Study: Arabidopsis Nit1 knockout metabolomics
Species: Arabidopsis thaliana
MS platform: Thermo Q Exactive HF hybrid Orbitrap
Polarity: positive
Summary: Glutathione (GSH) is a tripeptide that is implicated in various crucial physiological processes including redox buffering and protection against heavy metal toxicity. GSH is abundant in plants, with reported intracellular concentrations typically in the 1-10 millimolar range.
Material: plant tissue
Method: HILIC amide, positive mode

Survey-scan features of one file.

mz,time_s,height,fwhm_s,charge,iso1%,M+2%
61.040,5,1.4e6,4,-,-,-
88.076,8,3.8e6,5,-,-,-
92.037,8,1.0e6,3,-,-,-
84.045,9,8.8e5,2,-,-,-
88.076,10,3.9e6,2,-,-,-
118.065,10,1.7e6,3,-,-,-
163.133,11,2.2e6,12,-,-,-
118.065,11,1.7e6,5,-,-,-
84.045,11,8.6e5,2,-,-,-
146.064,12,4.9e6,3,-,-,-
61.040,12,1.6e6,6,-,-,-
146.064,13,5.1e6,9,-,-,-
92.037,13,1.3e6,5,1,6,-
84.045,13,8.2e5,9,-,-,-
232.120,15,1.0e6,7,1,6,-
61.040,16,1.7e6,5,-,-,-
130.050,16,1.3e6,6,-,-,-
92.037,21,1.1e6,2,1,7,-
61.040,21,1.5e6,6,-,-,-
74.097,21,7.8e5,15,-,-,-
84.045,25,7.8e5,5,-,-,-
163.133,27,2.4e6,12,-,-,-
118.065,27,1.8e6,3,-,-,-
130.050,27,1.4e6,10,-,-,-
88.076,28,3.9e6,6,-,-,-
61.040,28,1.7e6,8,-,-,-
118.065,29,1.8e6,9,-,-,-
92.037,29,8.5e5,5,-,-,-
130.050,30,1.3e6,4,-,-,-
146.064,31,4.7e6,9,-,-,-
146.064,32,4.4e6,3,-,-,-
61.040,32,1.6e6,3,1,2,-
88.076,35,3.7e6,3,-,-,-
118.065,35,1.8e6,4,-,-,-
163.133,36,2.2e6,8,-,-,-
61.040,36,1.6e6,6,-,-,-
118.065,37,1.8e6,3,-,-,-
130.050,41,1.3e6,12,-,-,-
92.037,41,1.2e6,4,-,-,-
118.065,44,1.8e6,8,-,-,-
146.981,45,1.4e6,56,-,-,-
146.064,45,4.8e6,13,-,-,-
130.159,45,1.7e6,25,-,-,-
61.040,45,1.6e6,9,-,-,-
88.076,47,3.8e6,14,-,-,-
170.118,47,3.3e6,49,-,-,-
84.045,47,7.9e5,2,-,-,-
163.133,48,2.2e6,11,-,-,-
118.065,48,1.8e6,3,-,-,-
118.065,50,1.5e6,2,-,-,-
130.050,51,1.2e6,4,-,-,-
88.076,51,3.7e6,19,-,-,-
708.513,52,8.3e5,2,1,52,-
680.481,52,4.8e6,2,1,48,12
608.526,53,2.6e6,2,1,41,-
163.133,53,1.9e6,2,-,-,-
610.542,53,1.7e6,2,1,40,9
518.370,53,1.4e6,2,1,34,-
419.316,53,1.3e6,2,1,27,-
629.455,53,9.3e5,2,1,41,-
391.285,53,8.4e5,2,1,28,-
149.024,54,1.2e6,1,1,16,-
279.160,54,3.8e6,2,1,19,-
231.159,55,1.3e6,2,1,11,-
130.050,55,1.4e6,4,-,-,-
227.201,55,1.2e6,2,1,18,-
130.159,56,1.6e6,4,-,-,-
292.176,56,1.3e6,2,-,-,-
267.172,56,1.3e6,2,-,-,-
262.165,56,1.2e6,2,-,-,-
245.139,56,1.1e6,2,-,-,-
236.113,56,4.9e6,2,1,9,-
160.076,56,4.3e6,2,1,10,-
340.249,56,1.8e6,2,1,19,-
230.176,56,1.4e6,2,1,13,-
159.065,56,1.4e6,2,-,-,-
306.301,56,1.1e6,2,-,-,-
278.160,56,8.8e5,2,-,-,-
289.274,56,7.9e5,2,-,-,-
338.342,57,1.5e6,2,1,23,-
277.129,57,9.7e5,2,-,-,-
195.138,57,8.6e5,3,-,-,-
187.127,57,5.6e6,2,-,-,-
228.196,57,3.7e6,2,1,13,-
244.191,57,2.7e6,2,1,13,-
666.334,57,1.8e6,2,1,38,10
211.133,57,1.2e6,8,1,10,-
95.049,57,1.1e6,2,-,-,-
235.148,57,1.1e6,2,-,-,-
208.170,57,1.1e6,2,-,-,-
424.283,57,9.5e5,2,1,25,-
209.154,57,9.4e5,4,-,-,-
181.123,57,8.4e5,3,-,-,-
244.155,57,7.8e5,3,-,-,-
158.154,57,4.5e6,2,1,8,-
237.070,57,3.1e6,2,1,11,-
107.070,57,7.7e5,6,-,-,-
176.071,58,3.5e6,2,1,11,-
471.164,58,3.3e6,2,1,21,8
223.054,58,2.1e6,2,-,-,-
308.280,58,1.9e6,2,1,15,-
202.144,58,1.8e6,2,1,9,-
192.139,58,1.8e6,2,-,-,-
167.107,58,1.6e6,3,1,10,-
455.189,58,1.4e6,2,1,23,-
185.118,58,1.2e6,3,-,-,-
153.091,58,1.1e6,4,1,9,-
291.253,58,1.0e6,2,-,-,-
433.207,58,8.2e5,2,-,-,-
146.064,58,4.5e6,5,-,-,-
332.280,58,1.8e6,2,1,19,-
173.081,58,1.5e6,2,-,-,-
92.037,58,1.3e6,3,-,-,-
239.128,58,9.4e5,2,1,17,-
183.102,58,8.6e5,3,-,-,-
205.098,59,4.6e6,2,1,11,-
255.063,59,2.4e6,2,-,-,-
179.064,59,1.6e6,2,-,-,-
169.086,59,1.3e6,2,1,10,-
183.078,59,1.1e6,2,-,-,-
239.089,59,8.2e5,2,-,-,-
221.139,59,8.2e5,2,-,-,-
146.064,60,4.3e6,12,-,-,-
422.375,60,1.6e6,2,1,25,-
225.149,60,1.0e6,3,1,13,-
201.066,60,1.9e6,2,1,11,-
228.087,60,7.8e5,2,-,-,-
131.107,61,6.0e6,2,1,8,-
73.065,61,4.5e6,2,1,4,-
116.053,61,2.0e6,2,-,-,-
225.978,61,1.9e6,2,1,6,39
256.228,61,1.7e6,2,-,-,-
291.080,61,1.6e6,2,-,-,-
258.134,61,1.5e6,2,-,-,-
554.515,61,1.2e6,2,1,44,-
366.213,61,8.8e5,2,-,-,-
164.056,61,8.5e5,2,-,-,-
189.149,61,7.8e5,2,-,-,-
109.101,61,1.5e6,2,1,11,-
201.049,61,8.9e5,2,-,-,-
117.091,61,8.7e5,2,-,-,-
180.160,62,5.8e6,2,1,9,-
225.197,62,2.4e6,2,1,12,-
410.239,62,1.4e6,2,-,-,-
415.212,62,9.3e5,2,1,21,-
266.152,62,3.5e6,2,1,14,-
279.156,62,2.4e6,2,-,-,-
250.178,62,2.4e6,2,-,-,-
272.054,62,2.2e6,2,-,-,-
467.190,62,2.2e6,2,-,-,-
211.170,62,1.7e6,2,1,13,-
193.159,62,1.5e6,2,1,10,-
170.100,62,1.3e6,2,-,-,-
256.080,62,1.3e6,2,-,-,-
432.239,62,1.1e6,2,1,34,-
273.254,62,1.0e6,2,-,-,-
107.070,63,4.1e6,2,-,-,-
239.128,63,4.0e6,2,1,12,-
204.142,63,2.9e6,2,-,-,-
256.155,63,2.9e6,2,1,13,-
187.115,63,1.9e6,2,1,9,-
279.094,63,1.2e6,2,1,19,33
273.124,63,8.9e5,2,-,-,-
259.108,63,4.7e6,2,1,16,-
454.265,63,1.8e6,2,1,19,-
160.076,63,1.4e6,2,-,-,-
191.128,63,1.3e6,2,-,-,-
146.060,63,1.0e6,2,-,-,-
208.155,63,9.4e5,2,-,-,-
297.064,63,8.0e5,2,-,-,-
183.102,63,3.4e6,2,1,8,-
89.060,63,3.2e6,2,1,5,-
218.139,63,1.9e6,2,-,-,-
87.081,63,1.0e6,2,-,-,-
200.165,64,5.9e6,2,1,13,-
243.996,64,1.5e6,2,-,-,-
142.123,64,3.0e6,2,-,-,-
173.165,64,2.3e6,2,-,-,-
172.097,64,1.4e6,2,-,-,-
128.107,64,1.3e6,4,-,-,-
498.292,64,1.2e6,2,1,30,-
235.137,64,9.8e5,2,-,-,-
240.082,65,2.1e6,2,-,-,-
247.184,65,1.6e6,2,-,-,-
224.108,65,1.2e6,2,-,-,-
251.186,65,4.8e6,2,1,12,-
118.065,65,1.9e6,38,-,-,-
186.149,65,1.4e6,2,-,-,-
138.128,65,1.1e6,2,-,-,-
128.053,66,3.7e6,2,-,-,-
242.175,66,2.6e6,2,-,-,-
71.990,66,1.4e6,2,-,-,-
193.050,66,1.2e6,3,-,-,-
237.109,66,1.0e6,2,-,-,-
230.007,66,8.3e5,2,-,-,-
92.037,66,8.3e5,2,-,-,-
205.097,66,6.3e6,2,1,13,-
135.102,66,4.4e6,3,1,8,-
169.134,66,1.5e6,2,-,-,-
179.035,67,6.6e6,2,1,16,50
